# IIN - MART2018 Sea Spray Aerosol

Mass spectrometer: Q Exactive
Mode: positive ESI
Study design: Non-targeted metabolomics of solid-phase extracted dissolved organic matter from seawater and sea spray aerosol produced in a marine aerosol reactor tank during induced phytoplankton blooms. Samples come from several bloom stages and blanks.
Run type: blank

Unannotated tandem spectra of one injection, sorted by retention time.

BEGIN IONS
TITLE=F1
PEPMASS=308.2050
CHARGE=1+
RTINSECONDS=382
308.207 4
261.932 5
243.921 25
238.916 26
220.925 6
220.905 100
210.921 9
202.894 14
192.911 9
END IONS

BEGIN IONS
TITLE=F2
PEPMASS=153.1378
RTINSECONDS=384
153.138 100
140.975 1
135.969 2
117.959 3
112.017 6
111.968 2
101.011 3
100.014 1
98.007 6
89.001 12
END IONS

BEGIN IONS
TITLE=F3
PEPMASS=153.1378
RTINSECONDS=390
153.138 100
140.975 1
135.969 2
117.959 3
112.017 7
111.968 1
101.011 3
100.014 1
98.007 7
89.002 12
END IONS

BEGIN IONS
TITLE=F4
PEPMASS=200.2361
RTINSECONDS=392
200.236 13
176.971 20
169.976 14
158.960 45
153.955 29
146.960 87
135.944 35
128.950 100
125.960 16
88.968 21
END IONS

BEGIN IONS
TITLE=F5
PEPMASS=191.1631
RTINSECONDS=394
167.963 23
149.952 23
113.963 4
105.962 100
END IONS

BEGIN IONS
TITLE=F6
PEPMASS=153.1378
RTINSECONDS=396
153.138 100
140.975 1
135.969 2
117.959 3
112.017 6
111.968 1
101.011 3
100.014 2
98.007 6
89.001 11
END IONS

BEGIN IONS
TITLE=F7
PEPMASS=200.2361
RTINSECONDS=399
176.971 21
169.976 13
158.960 46
153.955 29
146.960 87
135.944 36
128.950 100
125.960 16
107.950 9
88.968 21
END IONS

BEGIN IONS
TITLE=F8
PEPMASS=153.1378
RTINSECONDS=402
153.138 100
140.975 1
135.969 2
117.959 3
112.017 7
111.968 2
101.010 4
100.014 2
98.007 7
89.001 13
END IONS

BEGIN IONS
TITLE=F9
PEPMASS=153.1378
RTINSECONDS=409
153.138 100
140.975 1
135.969 2
117.959 3
112.017 7
111.968 2
101.011 3
100.013 2
98.007 7
89.001 12
END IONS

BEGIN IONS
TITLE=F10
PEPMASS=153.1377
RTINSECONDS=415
153.138 100
140.975 1
135.969 2
117.959 3
112.017 7
111.968 2
101.010 4
100.014 2
98.007 7
89.001 13
END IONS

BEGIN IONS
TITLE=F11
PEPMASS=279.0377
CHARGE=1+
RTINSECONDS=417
279.038 100
255.876 17
237.907 17
228.907 15
219.055 15
214.921 15
213.921 10
210.895 8
149.022 36
123.080 8
END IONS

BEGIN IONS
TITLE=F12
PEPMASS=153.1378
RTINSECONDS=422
153.138 100
140.975 1
135.969 2
117.959 3
112.017 7
111.968 1
101.011 4
100.014 2
98.007 6
89.001 13
END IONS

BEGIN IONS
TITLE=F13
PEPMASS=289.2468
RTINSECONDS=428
265.901 11
255.917 10
244.190 9
237.907 33
226.179 100
180.174 9
163.148 5
84.959 8
END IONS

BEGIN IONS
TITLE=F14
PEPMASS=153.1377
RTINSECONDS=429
153.138 100
140.975 1
135.969 2
117.959 4
112.017 8
111.968 1
101.011 4
100.014 1
98.007 6
89.001 12
END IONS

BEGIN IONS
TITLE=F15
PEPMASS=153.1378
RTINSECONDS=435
153.138 100
140.975 1
135.969 2
117.959 3
112.017 8
111.968 1
101.011 3
100.014 1
98.007 7
89.001 10
END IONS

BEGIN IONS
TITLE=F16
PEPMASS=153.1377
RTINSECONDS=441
153.138 100
140.974 2
135.969 2
117.959 3
112.017 8
111.968 1
101.011 3
100.014 2
98.007 6
89.001 13
END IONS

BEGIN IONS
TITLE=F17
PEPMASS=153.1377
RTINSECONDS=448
153.138 100
140.975 1
135.969 2
117.959 4
112.017 8
111.968 1
101.011 3
100.014 2
98.007 7
89.001 13
END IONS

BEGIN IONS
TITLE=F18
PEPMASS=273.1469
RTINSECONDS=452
273.145 5
264.142 7
255.250 100
255.137 6
100.075 8
86.060 4
END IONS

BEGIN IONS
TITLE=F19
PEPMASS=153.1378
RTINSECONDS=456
153.138 100
140.975 1
135.969 2
117.959 3
112.017 8
111.968 1
101.011 4
100.014 2
98.007 6
89.001 13
END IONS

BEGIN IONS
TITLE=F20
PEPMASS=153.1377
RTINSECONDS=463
153.138 100
140.975 2
135.969 2
117.959 3
112.017 8
111.968 1
101.011 3
100.014 1
98.007 7
89.001 13
END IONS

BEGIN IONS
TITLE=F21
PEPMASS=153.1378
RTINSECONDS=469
153.138 100
140.975 2
135.969 2
117.959 3
112.017 8
111.968 1
101.011 4
100.014 2
98.007 7
89.001 13
END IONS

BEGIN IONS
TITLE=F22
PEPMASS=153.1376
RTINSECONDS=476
153.138 100
140.975 2
135.969 2
117.959 4
112.017 8
101.011 3
100.014 2
98.007 7
89.001 14
79.996 1
END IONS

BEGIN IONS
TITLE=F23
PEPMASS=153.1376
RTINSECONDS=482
153.138 100
140.975 2
135.969 2
117.959 4
112.017 9
111.968 1
101.011 4
100.014 2
98.007 7
89.001 13
END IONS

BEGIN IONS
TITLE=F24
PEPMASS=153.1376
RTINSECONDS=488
153.138 100
140.975 1
135.969 2
117.959 4
112.017 8
111.968 1
101.010 3
100.014 2
98.007 7
89.001 13
END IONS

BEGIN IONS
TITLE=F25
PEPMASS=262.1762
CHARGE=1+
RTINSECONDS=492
262.176 100
238.909 7
217.161 6
198.042 5
193.037 8
175.027 14
90.976 28
END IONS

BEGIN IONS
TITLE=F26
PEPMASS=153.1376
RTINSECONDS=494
153.138 100
140.975 1
135.969 2
117.959 3
112.017 9
111.968 1
101.010 4
100.014 1
98.007 6
89.001 14
END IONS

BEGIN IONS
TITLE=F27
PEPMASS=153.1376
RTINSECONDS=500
153.138 100
140.974 2
135.969 2
117.959 4
112.017 10
111.967 1
101.011 4
100.013 2
98.007 7
89.001 15
END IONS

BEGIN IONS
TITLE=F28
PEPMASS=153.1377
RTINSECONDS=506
153.138 100
140.975 1
135.969 3
117.959 4
112.017 9
101.011 4
100.014 1
98.007 8
89.001 14
88.004 1
END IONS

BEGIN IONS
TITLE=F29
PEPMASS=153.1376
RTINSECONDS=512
153.138 100
140.974 2
135.969 2
117.959 4
112.017 9
101.010 4
100.014 2
98.007 7
89.001 15
79.996 1
END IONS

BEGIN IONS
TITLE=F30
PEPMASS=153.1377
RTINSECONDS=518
153.138 100
140.975 2
135.969 2
117.959 4
112.017 9
101.010 4
100.014 2
98.007 7
89.001 14
79.996 1
END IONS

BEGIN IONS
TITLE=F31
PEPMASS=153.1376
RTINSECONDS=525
153.138 100
140.975 2
135.969 2
117.959 4
112.017 9
101.010 4
100.014 2
98.007 7
89.001 14
79.996 1
END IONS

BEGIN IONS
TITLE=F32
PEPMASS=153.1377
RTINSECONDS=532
153.138 100
140.974 1
135.969 2
117.959 4
112.017 10
101.010 4
100.014 2
98.007 8
89.001 15
79.996 1
END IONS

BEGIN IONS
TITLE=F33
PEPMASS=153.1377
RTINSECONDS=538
153.138 100
140.975 2
135.969 2
117.959 3
112.017 9
101.010 4
100.014 2
98.007 7
89.001 14
88.004 1
END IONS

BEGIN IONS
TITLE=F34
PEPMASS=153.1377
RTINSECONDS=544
153.138 100
140.974 1
135.969 2
117.959 4
112.017 10
101.011 4
100.014 2
98.007 7
89.001 14
79.996 1
END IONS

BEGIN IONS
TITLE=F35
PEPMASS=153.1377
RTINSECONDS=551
153.138 100
140.975 2
135.969 3
117.959 4
112.017 10
101.011 4
100.014 2
98.007 8
89.001 15
79.996 1
END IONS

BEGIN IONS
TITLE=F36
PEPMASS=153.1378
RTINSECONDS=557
153.138 100
140.975 2
135.969 2
117.959 4
112.017 11
101.011 4
100.014 2
98.007 7
89.001 15
79.996 1
END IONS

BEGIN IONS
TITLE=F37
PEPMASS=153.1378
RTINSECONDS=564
153.138 100
140.975 2
135.969 3
117.959 4
112.017 12
101.011 4
100.014 2
98.007 8
89.001 16
79.996 1
END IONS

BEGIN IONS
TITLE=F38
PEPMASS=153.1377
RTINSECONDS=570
153.138 100
140.975 2
135.969 3
117.959 4
112.017 12
101.011 4
100.014 2
98.007 7
89.001 15
79.996 1
END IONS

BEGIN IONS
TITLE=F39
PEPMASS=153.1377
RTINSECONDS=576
153.138 100
140.974 2
135.969 2
117.959 4
112.017 12
101.010 4
100.014 2
98.007 7
89.001 16
79.996 1
END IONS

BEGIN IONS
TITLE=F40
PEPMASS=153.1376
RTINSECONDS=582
153.137 100
140.974 2
135.969 2
117.959 4
112.017 12
101.010 4
100.014 2
98.007 7
89.001 15
79.996 1
END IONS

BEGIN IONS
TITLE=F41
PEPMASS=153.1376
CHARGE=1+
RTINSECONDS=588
153.138 100
140.974 2
135.969 2
117.959 4
112.017 12
101.011 5
100.014 2
98.007 7
89.001 15
79.996 1
END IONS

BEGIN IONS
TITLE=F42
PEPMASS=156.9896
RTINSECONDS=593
156.990 15
139.068 11
133.974 45
115.963 100
92.948 15
END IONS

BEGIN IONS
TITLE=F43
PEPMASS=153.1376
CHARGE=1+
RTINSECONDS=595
153.138 100
140.975 2
135.969 2
117.959 4
112.017 12
101.010 4
100.014 1
98.007 7
89.001 15
79.996 1
END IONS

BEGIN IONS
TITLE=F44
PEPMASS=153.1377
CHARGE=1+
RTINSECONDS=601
153.138 100
140.975 2
135.969 2
117.959 4
112.017 12
101.010 4
100.014 2
98.007 7
89.001 13
79.996 1
END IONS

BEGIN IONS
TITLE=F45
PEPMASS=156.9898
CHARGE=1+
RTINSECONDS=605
156.990 12
141.047 5
139.067 19
133.974 45
115.963 100
92.948 14
END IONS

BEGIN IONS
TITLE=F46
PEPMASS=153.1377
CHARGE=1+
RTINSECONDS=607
153.138 100
140.975 1
135.969 2
117.959 4
112.017 12
101.010 4
100.014 2
98.007 8
89.001 12
79.996 1
END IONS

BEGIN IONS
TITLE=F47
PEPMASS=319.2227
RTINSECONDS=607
319.223 100
304.026 2
300.776 1
289.003 1
174.217 1
END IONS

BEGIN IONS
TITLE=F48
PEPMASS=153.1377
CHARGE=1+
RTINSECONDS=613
153.138 100
140.975 1
135.969 2
117.959 3
112.017 11
101.010 4
100.014 1
98.007 7
89.001 12
79.996 1
END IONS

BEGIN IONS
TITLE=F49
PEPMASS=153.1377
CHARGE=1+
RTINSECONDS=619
153.138 100
140.975 1
135.969 2
118.967 1
117.959 3
112.017 11
101.011 4
100.014 1
98.007 6
89.001 11
END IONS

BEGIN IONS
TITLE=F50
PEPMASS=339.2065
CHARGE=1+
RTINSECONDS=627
339.207 11
283.144 100
227.082 64
END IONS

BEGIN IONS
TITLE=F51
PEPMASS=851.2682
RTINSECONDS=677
360.027 37
359.027 39
357.067 34
356.068 51
355.068 51
300.060 33
299.060 48
286.008 29
285.008 43
91.057 100
END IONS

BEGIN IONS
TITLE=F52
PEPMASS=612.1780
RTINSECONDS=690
357.066 91
356.068 35
355.068 59
301.058 33
299.060 36
287.005 35
285.007 37
239.094 45
167.054 32
91.057 100
END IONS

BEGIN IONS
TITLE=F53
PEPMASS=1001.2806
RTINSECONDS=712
361.025 31
360.027 36
359.026 43
357.065 38
356.069 48
355.068 61
299.060 49
285.008 38
167.055 36
91.057 100
END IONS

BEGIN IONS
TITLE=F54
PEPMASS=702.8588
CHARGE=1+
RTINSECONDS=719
430.911 5
362.924 18
294.938 6
226.950 100
158.963 52
90.976 40
END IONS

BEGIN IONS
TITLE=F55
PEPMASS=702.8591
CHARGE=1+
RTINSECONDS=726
430.911 5
362.924 22
294.938 4
226.950 100
158.963 47
90.976 37
END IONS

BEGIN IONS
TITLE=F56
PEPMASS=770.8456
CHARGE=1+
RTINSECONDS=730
430.911 9
362.924 23
226.950 100
158.963 48
90.976 33
END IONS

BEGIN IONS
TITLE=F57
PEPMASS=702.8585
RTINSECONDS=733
430.911 6
362.924 21
294.938 5
226.950 100
158.963 47
90.976 37
END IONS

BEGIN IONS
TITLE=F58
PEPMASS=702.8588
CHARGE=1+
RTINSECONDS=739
430.911 5
362.924 21
294.937 6
226.950 100
158.963 47
90.976 37
END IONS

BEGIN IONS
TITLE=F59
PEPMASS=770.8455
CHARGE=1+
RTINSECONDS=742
430.910 11
362.924 24
294.937 5
226.950 100
158.963 55
90.976 37
END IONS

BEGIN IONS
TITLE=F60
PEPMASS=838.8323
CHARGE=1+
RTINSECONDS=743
430.910 20
362.924 25
226.950 100
158.963 41
90.976 26
END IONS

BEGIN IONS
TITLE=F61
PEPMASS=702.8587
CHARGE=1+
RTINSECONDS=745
430.911 6
362.924 21
294.938 4
226.950 100
158.963 49
90.976 33
END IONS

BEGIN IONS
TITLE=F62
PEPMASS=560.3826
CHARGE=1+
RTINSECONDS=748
517.341 100
391.201 46
265.061 83
85.101 10
END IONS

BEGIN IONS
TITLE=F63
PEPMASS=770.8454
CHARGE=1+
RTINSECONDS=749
430.911 11
362.924 22
226.950 100
158.963 50
90.976 36
END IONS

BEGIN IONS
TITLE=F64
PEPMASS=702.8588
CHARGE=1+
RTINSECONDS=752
430.911 5
362.924 20
294.937 6
226.950 100
158.963 47
90.976 35
END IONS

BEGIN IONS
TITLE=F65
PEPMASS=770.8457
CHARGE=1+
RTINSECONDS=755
430.912 10
362.924 21
294.938 5
226.950 100
158.963 44
90.976 33
END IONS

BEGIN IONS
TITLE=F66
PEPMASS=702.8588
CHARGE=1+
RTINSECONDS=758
430.912 5
362.924 22
294.937 5
226.950 100
158.963 48
90.976 38
END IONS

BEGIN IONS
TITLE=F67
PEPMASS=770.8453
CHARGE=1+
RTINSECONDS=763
430.911 12
362.924 22
294.939 4
226.950 100
158.963 42
90.976 30
END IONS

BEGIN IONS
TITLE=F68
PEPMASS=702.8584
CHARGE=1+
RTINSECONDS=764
430.911 6
362.924 21
294.937 6
226.950 100
158.963 48
90.976 38
END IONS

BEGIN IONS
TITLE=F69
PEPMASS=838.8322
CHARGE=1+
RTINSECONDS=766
430.911 20
362.924 27
294.936 5
226.950 100
158.963 41
90.976 29
END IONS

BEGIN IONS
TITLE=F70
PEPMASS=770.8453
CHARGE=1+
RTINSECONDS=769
430.912 10
362.924 24
294.936 4
226.950 100
158.963 44
90.976 33
END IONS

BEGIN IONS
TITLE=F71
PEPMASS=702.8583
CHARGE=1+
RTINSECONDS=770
430.911 6
362.924 21
294.936 7
226.950 100
158.963 54
90.976 41
END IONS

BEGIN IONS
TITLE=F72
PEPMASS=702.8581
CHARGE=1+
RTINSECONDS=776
430.911 6
362.924 22
294.937 7
226.950 100
158.963 51
90.976 39
END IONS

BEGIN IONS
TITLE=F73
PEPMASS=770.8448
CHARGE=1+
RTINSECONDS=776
430.911 13
362.924 24
294.937 5
226.950 100
158.963 48
90.976 36
END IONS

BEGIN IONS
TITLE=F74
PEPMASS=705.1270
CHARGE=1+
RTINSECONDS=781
705.127 100
672.534 5
364.929 5
362.926 5
314.990 5
228.954 6
226.949 21
158.963 11
139.039 5
90.976 13
END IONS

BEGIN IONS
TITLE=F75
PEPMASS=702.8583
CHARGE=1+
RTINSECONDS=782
430.910 5
362.924 19
294.936 5
226.950 100
158.963 51
90.976 40
END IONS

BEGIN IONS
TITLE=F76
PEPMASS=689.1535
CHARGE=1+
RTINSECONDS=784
689.150 100
675.577 6
675.367 8
675.175 6
655.354 6
654.862 7
648.756 6
288.920 5
226.950 5
90.976 7
END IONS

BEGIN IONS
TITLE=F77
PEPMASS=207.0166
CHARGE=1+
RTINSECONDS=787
207.016 5
184.000 17
165.990 8
156.990 16
133.974 46
124.955 4
116.971 7
115.963 100
END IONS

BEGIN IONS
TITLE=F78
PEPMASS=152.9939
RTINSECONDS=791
135.969 15
129.978 33
117.959 28
112.017 67
111.968 64
101.010 17
100.014 24
98.007 44
89.001 100
88.004 15
END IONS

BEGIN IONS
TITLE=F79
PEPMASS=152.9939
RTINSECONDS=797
135.969 16
129.978 46
117.959 26
112.017 56
111.968 90
101.010 18
100.014 24
98.007 55
89.001 100
88.952 20
END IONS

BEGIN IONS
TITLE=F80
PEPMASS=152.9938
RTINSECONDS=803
135.969 14
129.978 56
117.959 26
112.017 42
111.968 100
101.011 15
100.014 17
98.007 54
89.001 86
88.952 23
END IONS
